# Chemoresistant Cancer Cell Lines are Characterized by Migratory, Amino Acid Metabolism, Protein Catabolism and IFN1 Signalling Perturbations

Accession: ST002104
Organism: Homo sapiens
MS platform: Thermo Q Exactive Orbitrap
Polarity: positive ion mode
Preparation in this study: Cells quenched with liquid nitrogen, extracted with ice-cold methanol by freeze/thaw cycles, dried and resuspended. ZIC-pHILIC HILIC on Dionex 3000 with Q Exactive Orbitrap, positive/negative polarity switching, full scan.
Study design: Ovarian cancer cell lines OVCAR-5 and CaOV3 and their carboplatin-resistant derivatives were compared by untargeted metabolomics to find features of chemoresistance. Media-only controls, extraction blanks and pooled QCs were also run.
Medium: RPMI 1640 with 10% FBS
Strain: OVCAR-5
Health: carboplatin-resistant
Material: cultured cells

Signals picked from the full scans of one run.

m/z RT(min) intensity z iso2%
195.1224 13.87 7.5e5 - -
178.0861 13.87 7.4e5 - -
227.0505 13.89 1.2e6 - -
123.9549 13.89 5.6e5 - -
160.1808 13.90 6.1e5 - -
163.0536 13.92 5.8e5 - -
147.0223 13.93 1.7e6 - -
184.0900 13.93 8.7e5 - -
144.9381 13.98 1.0e6 - -
124.0870 13.98 8.1e5 - -
322.8276 13.98 6.0e5 - -
144.9621 14.00 1.6e6 - -
146.9963 14.00 8.8e5 - -
146.9599 14.00 8.4e5 - -
95.0605 14.00 8.2e5 - -
182.0814 14.00 6.5e5 - -
144.9941 14.01 2.8e6 - -
146.9899 14.01 9.7e5 - -
145.0302 14.01 8.4e5 - -
177.0694 14.01 8.0e5 - -
279.1588 14.01 6.1e5 - -
306.0618 14.01 5.9e5 - -
238.9147 14.03 1.4e6 - -
146.9926 14.03 1.2e6 - -
233.0632 14.03 1.2e6 - -
215.0355 14.03 5.9e5 - -
340.2167 14.03 5.7e5 - -
300.2038 14.03 5.5e5 - -
322.8671 14.03 5.5e5 - -
145.0006 14.04 1.1e6 - -
251.1234 14.04 8.7e5 - -
175.1191 14.04 8.3e5 - -
128.0708 14.04 6.0e5 - -
331.2540 14.06 9.5e5 - -
148.0605 14.06 8.8e5 - -
209.1650 14.06 7.4e5 - -
130.0498 14.06 6.7e5 - -
413.2886 14.06 5.8e5 - -
263.0736 14.07 1.9e6 - -
149.0233 14.07 8.3e5 - -
